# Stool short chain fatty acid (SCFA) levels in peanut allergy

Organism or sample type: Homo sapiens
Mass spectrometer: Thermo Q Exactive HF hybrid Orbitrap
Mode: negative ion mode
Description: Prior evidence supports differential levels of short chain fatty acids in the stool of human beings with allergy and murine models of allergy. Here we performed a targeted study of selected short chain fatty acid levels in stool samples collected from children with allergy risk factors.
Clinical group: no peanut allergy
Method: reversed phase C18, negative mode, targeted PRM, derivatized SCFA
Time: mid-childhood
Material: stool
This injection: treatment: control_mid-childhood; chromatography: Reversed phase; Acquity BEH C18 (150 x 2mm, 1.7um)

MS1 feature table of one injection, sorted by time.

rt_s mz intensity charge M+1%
491 318.9998 1.8e4 - -
491 436.0217 1.8e4 - -
491 277.8768 1.6e4 - -
491 307.0315 1.6e4 - -
491 228.9596 1.4e4 - -
492 324.0877 2.3e4 - -
492 263.0058 1.7e4 - -
492 334.0250 1.7e4 - -
492 257.9189 1.5e4 - -
492 156.9243 1.1e4 - -
492 289.1000 2.2e4 - -
492 395.0200 2.2e4 - -
492 361.9981 1.8e4 - -
492 427.9883 2.3e4 - -
492 324.9985 2.1e4 - -
492 368.0344 1.8e4 - -
492 333.0348 1.8e4 - -
492 263.1576 1.4e4 - -
493 180.8989 1.8e4 - -
493 361.0823 2.3e4 - -
493 400.0143 1.9e4 - -
493 260.0775 1.9e4 - -
493 228.9629 1.8e4 - -
493 305.0335 1.6e4 - -
493 340.1034 1.4e4 - -
493 199.9357 1.9e4 - -
493 241.0537 1.9e4 - -
493 174.9143 1.5e4 - -
493 395.9087 1.4e4 - -
493 180.8124 1.2e4 - -
493 436.8772 2.3e4 - -
493 352.1514 2.0e4 - -
493 275.9060 2.0e4 - -
493 394.8918 1.9e4 - -
493 375.8780 1.5e4 - -
493 180.9295 1.1e4 - -
494 174.9964 1.8e4 - -
494 196.9452 1.5e4 - -
494 356.9823 2.2e4 - -
494 320.0558 2.0e4 - -
494 261.0098 1.8e4 - -
494 216.9368 1.8e4 - -
494 228.1881 2.1e4 - -
494 404.1045 2.0e4 - -
494 179.0818 1.7e4 - -
494 156.8945 1.0e4 - -
495 206.0931 2.1e4 - -
495 346.9536 1.7e4 - -
495 219.1311 1.7e4 - -
495 181.9167 1.1e4 - -
495 162.0187 1.1e4 - -
495 210.9367 1.0e4 - -
495 181.0151 8.8e3 - -
495 411.8550 8.1e3 - -
496 235.9441 2.4e4 - -
496 327.9740 1.3e4 - -
496 322.9043 1.2e4 - -
496 227.9662 1.2e4 - -
496 319.9824 1.1e4 - -
496 168.0294 1.1e4 - -
496 235.9891 1.0e4 - -
496 429.8597 9.4e3 - -
496 242.8746 9.0e3 - -
496 469.9132 8.0e3 - -
496 182.9208 6.7e3 - -
496 321.9848 1.9e4 - -
496 334.9115 1.7e4 - -
496 180.8989 1.6e4 - -
496 291.8838 1.4e4 - -
496 316.8968 1.1e4 - -
496 323.0011 9.9e3 - -
496 365.8892 8.5e3 - -
496 187.0605 6.4e3 - -
496 302.8992 2.3e4 - -
496 361.8724 2.2e4 - -
496 156.9244 1.2e4 - -
496 224.9211 1.2e4 - -
496 174.0012 1.0e4 - -
496 234.7613 1.0e4 - -
496 279.9547 9.8e3 - -
496 288.9533 8.6e3 - -
496 213.1128 8.4e3 - -
496 249.9048 7.7e3 - -
496 265.0307 6.8e3 - -
496 224.8827 5.6e3 - -
497 217.8652 2.2e4 - -
497 343.9061 1.8e4 - -
497 322.9743 1.7e4 - -
497 241.8824 1.5e4 - -
497 154.9178 1.3e4 - -
497 154.8975 1.1e4 - -
497 283.1011 8.6e3 - -
497 282.9364 8.4e3 - -
497 181.9369 8.0e3 - -
497 343.8937 7.3e3 - -
497 161.0446 6.6e3 - -
497 273.1345 4.8e3 - -
497 343.8672 1.7e4 - -
497 309.8701 9.7e3 - -
497 325.8622 9.0e3 - -
497 299.1323 9.0e3 - -
497 179.9804 6.5e3 - -
497 386.8626 6.2e3 - -
497 339.9083 1.1e4 - -
497 182.9879 9.6e3 - -
497 239.1226 6.5e3 - -
497 351.9010 5.2e3 - -
497 345.1555 6.0e3 - -
498 248.8998 1.2e4 - -
498 222.8856 8.3e3 - -
498 377.8671 6.4e3 - -
498 316.8874 5.9e3 - -
498 160.8411 5.7e3 - -
498 188.8870 5.3e3 - -
498 235.8618 9.5e3 - -
498 200.9858 7.6e3 - -
498 389.8919 6.4e3 - -
498 283.9469 6.2e3 - -
498 193.9316 5.9e3 - -
498 224.9126 5.5e3 - -
498 202.9604 5.3e3 - -
498 345.9019 5.1e3 - -
498 166.9425 5.1e3 - -
498 445.1117 5.6e3 - -
498 268.8685 5.1e3 - -
498 295.8818 5.0e3 - -
498 339.1273 6.2e3 - -
498 212.9105 4.8e3 - -
499 309.8797 1.3e4 - -
499 468.8969 7.0e3 - -
499 367.9065 4.8e3 - -
499 247.9236 1.6e4 - -
499 462.8797 4.7e3 - -
499 188.9069 1.3e4 - -
499 296.1481 5.3e3 - -
500 461.0698 7.1e3 - -
500 290.9033 6.0e3 - -
500 169.0498 5.4e3 - -
500 243.1601 5.1e3 - -
500 361.0713 9.6e3 - -
500 210.9495 5.2e3 - -
500 187.8881 4.8e3 - -
500 174.9965 1.3e4 - -
500 244.9476 9.0e3 - -
500 388.0903 8.1e3 - -
500 228.0955 5.3e3 - -
501 241.8919 2.2e4 - -
501 297.1167 1.7e4 - -
501 280.0939 9.9e3 - -
501 400.9096 9.2e3 - -
501 235.9904 8.7e3 - -
501 181.0158 8.2e3 - -
501 373.9052 5.4e3 - -
501 297.0803 5.3e3 - -
501 171.8311 5.3e3 - -
501 231.0872 5.1e3 - -
501 226.9004 4.8e3 - -
501 350.8586 4.7e3 - -
501 228.9938 7.6e3 - -
501 214.1071 7.1e3 - -
501 218.9340 6.7e3 - -
501 391.0449 5.5e3 - -
501 244.8880 5.1e3 - -
501 323.0572 2.1e4 - -
501 257.0654 9.8e3 - -
501 363.8697 7.3e3 - -
501 187.9412 6.6e3 - -
502 174.9150 1.0e4 - -
502 223.9018 8.6e3 - -
502 215.0921 6.9e3 - -
502 187.8729 5.7e3 - -
502 154.0136 4.7e3 - -
502 197.0813 6.0e3 - -
502 248.9094 8.3e3 - -
502 369.1380 5.6e3 - -
502 182.8959 4.8e3 - -
502 198.0788 4.7e3 - -
503 207.0658 9.1e3 - -
503 312.9355 4.7e3 - -
503 188.8869 4.7e3 - -
503 210.0403 5.1e3 - -
503 366.8749 4.7e3 - -
504 170.9846 9.6e3 - -
504 255.0332 6.1e3 - -
504 360.8579 5.8e3 - -
504 201.9319 5.7e3 - -
504 417.9253 5.1e3 - -
504 327.8595 4.7e3 - -
504 171.8311 6.6e3 - -
504 153.9323 5.7e3 - -
504 356.1621 5.5e3 - -
504 430.8610 5.4e3 - -
504 237.9242 5.0e3 - -
505 197.9225 2.1e4 - -
505 257.1395 1.1e4 - -
505 261.0591 8.9e3 - -
505 356.8308 6.9e3 - -
505 310.8622 4.8e3 - -
505 229.0715 6.6e3 - -
505 273.9234 4.8e3 - -
505 358.8611 6.5e3 - -
505 168.9482 6.4e3 - -
505 228.0956 5.7e3 - -
505 204.9662 4.7e3 - -
506 316.1977 1.8e4 - -
506 341.1065 1.0e4 - -
506 171.8311 6.0e3 - -
506 321.9427 5.7e3 - -
506 384.8847 5.2e3 - -
506 174.9965 1.2e4 - -
506 259.1551 1.1e4 - -
506 229.1079 9.7e3 - -
506 282.9536 6.8e3 - -
506 386.8625 5.3e3 - -
506 156.9149 4.9e3 - -
506 184.8949 4.9e3 - -
506 231.0872 4.9e3 - -
506 325.9012 9.4e3 - -
506 362.9027 4.7e3 - -
506 385.9762 1.2e4 - -
506 185.0812 1.0e4 - -
506 210.9495 5.0e3 - -
507 253.9550 1.6e4 - -
507 235.9905 8.9e3 - -
507 316.9061 8.1e3 - -
507 385.9391 5.4e3 - -
507 259.0137 4.8e3 - -
507 325.1116 7.9e3 - -
507 385.8802 4.8e3 - -
508 271.1189 6.0e3 - -
508 238.0467 9.5e3 - -
508 235.8619 9.1e3 - -
508 345.1709 4.8e3 - -
508 174.9143 1.2e4 - -
508 286.9122 4.8e3 - -
509 385.1520 7.3e3 - -
509 168.8354 5.5e3 - -
509 319.8887 4.8e3 - -
509 411.1462 1.8e4 - -
509 345.1546 1.0e4 - -
509 209.9349 9.1e3 - -
509 437.8487 6.9e3 - -
510 190.9040 5.5e3 - -
510 343.8938 5.2e3 - -
510 243.1600 6.5e3 - -
510 363.0950 1.7e4 - -
510 306.0733 1.4e4 - -
510 353.1430 1.4e4 - -
510 450.1675 1.4e4 - -
510 273.0771 1.1e4 - -
510 171.8311 7.2e3 - -
510 248.8871 5.2e3 - -
510 306.9377 4.7e3 - -
511 336.0760 9.9e3 - -
511 193.9261 5.3e3 - -
511 181.0157 7.7e3 - -
511 271.1553 6.1e3 - -
511 237.9243 5.1e3 - -
511 181.9312 4.8e3 - -
511 157.0497 1.0e4 - -
511 379.9221 6.5e3 - -
511 165.0548 5.7e3 - -
511 417.9254 4.8e3 - -
512 170.8324 6.9e3 - -
512 255.8220 8.9e3 - -
512 196.8942 5.1e3 - -
513 307.1413 7.8e3 - -
513 156.9149 5.4e3 - -
513 340.1152 4.8e3 - -
513 314.9241 4.8e3 - -
513 255.9218 1.3e4 - -
513 180.9293 7.6e3 - -
513 230.7661 4.9e3 - -
513 174.9256 4.7e3 - -
513 362.0973 7.1e3 - -
513 392.9983 7.0e3 - -
513 162.9116 5.9e3 - -
513 244.8880 4.8e3 - -
513 391.0006 8.6e3 - -
513 365.8891 8.3e3 - -
513 165.8935 8.3e3 - -
513 331.1553 7.6e3 - -
513 332.0835 6.8e3 - -
513 184.8950 5.5e3 - -
514 390.9017 5.4e3 - -
514 295.8818 5.8e3 - -
514 433.1282 4.7e3 - -
514 255.1239 1.2e4 - -
514 235.9903 9.3e3 - -
514 389.8918 5.6e3 - -
514 377.8672 5.2e3 - -
514 236.9362 5.0e3 - -
514 226.9004 4.8e3 - -
515 174.9965 1.3e4 - -
515 468.8970 7.0e3 - -
515 237.8974 6.7e3 - -
515 433.8370 5.2e3 - -
515 259.1551 5.1e3 - -
515 150.9459 7.8e3 - -
515 462.8797 5.6e3 - -
515 239.1227 4.7e3 - -
515 166.9258 6.3e3 - -
515 424.9118 4.9e3 - -
515 345.8643 5.9e3 - -
515 470.1432 5.7e3 - -
515 193.9261 4.9e3 - -
515 266.9946 4.8e3 - -
515 390.9018 4.7e3 - -
516 187.9412 6.3e3 - -
516 369.8611 5.5e3 - -
516 387.1148 5.2e3 - -
516 190.9466 9.1e3 - -
516 268.8685 5.0e3 - -
516 310.8622 5.5e3 - -
516 267.8869 5.5e3 - -
517 297.1167 1.6e4 - -
517 174.9137 1.2e4 - -
517 299.0959 7.0e3 - -
517 183.0268 6.0e3 - -
517 458.8620 5.0e3 - -
517 169.8328 1.7e4 - -
517 360.8580 5.0e3 - -
517 345.9019 5.4e3 - -
517 271.1553 5.1e3 - -
518 362.8758 1.1e4 - -
518 213.1128 6.8e3 - -
518 179.9805 5.5e3 - -
518 385.8802 4.9e3 - -
518 181.9312 4.9e3 - -
518 230.8997 1.1e4 - -
518 430.8610 4.8e3 - -
519 243.9560 5.7e3 - -
519 162.9116 4.8e3 - -
519 259.1188 4.6e3 - -
519 174.9153 9.2e3 - -
519 235.8633 6.3e3 - -
519 390.9017 4.9e3 - -
519 222.0517 2.1e4 - -
520 447.2216 1.1e4 - -
520 185.0424 4.7e3 - -
520 380.2373 1.4e4 - -
520 235.9903 8.9e3 - -
520 229.1443 4.7e3 - -
520 341.0556 4.7e3 - -
520 371.1172 4.7e3 - -
520 369.1379 4.9e3 - -
521 456.1277 1.7e4 - -
521 166.0137 6.5e3 - -
521 286.9122 5.0e3 - -
521 310.1603 1.7e4 - -
521 455.0937 1.5e4 - -
521 219.9228 1.0e4 - -
521 243.1236 9.0e3 - -
521 483.9968 7.9e3 - -
521 388.1032 7.5e3 - -
521 247.0741 7.4e3 - -
521 485.9946 7.2e3 - -
521 366.1440 4.8e3 - -
521 232.7637 5.9e3 - -
521 269.0563 5.9e3 - -
521 444.8914 5.2e3 - -
521 318.9522 5.0e3 - -
521 314.9241 4.7e3 - -
522 232.9316 9.5e3 - -
522 337.8891 6.7e3 - -
523 366.8751 5.5e3 - -
523 295.8818 4.7e3 - -
523 235.8617 9.2e3 - -
523 193.9261 6.4e3 - -
523 283.1010 5.3e3 - -
523 391.8883 5.0e3 - -
523 201.9318 4.7e3 - -
523 175.0604 4.7e3 - -
524 167.8359 2.0e4 - -
524 174.9142 1.2e4 - -
524 241.1322 5.7e3 - -
524 409.1306 5.5e3 - -
524 294.9854 8.5e3 - -
524 321.9427 5.4e3 - -
524 258.1064 5.3e3 - -
524 267.8480 1.0e4 - -
524 286.9699 6.9e3 - -
524 267.8870 5.2e3 - -
524 397.1305 5.1e3 - -
524 352.9123 5.0e3 - -
524 365.8891 5.0e3 - -
525 369.8611 5.8e3 - -
525 179.9804 5.5e3 - -
525 417.9254 5.1e3 - -
525 320.8711 4.7e3 - -
525 198.0927 1.5e4 - -
525 171.8311 6.8e3 - -
525 373.9054 4.9e3 - -
525 402.8989 4.8e3 - -
525 290.9033 4.7e3 - -
526 265.9106 1.8e4 - -
526 430.9285 5.9e3 - -
526 204.9562 5.9e3 - -
526 174.9964 1.2e4 - -
526 235.9902 8.9e3 - -
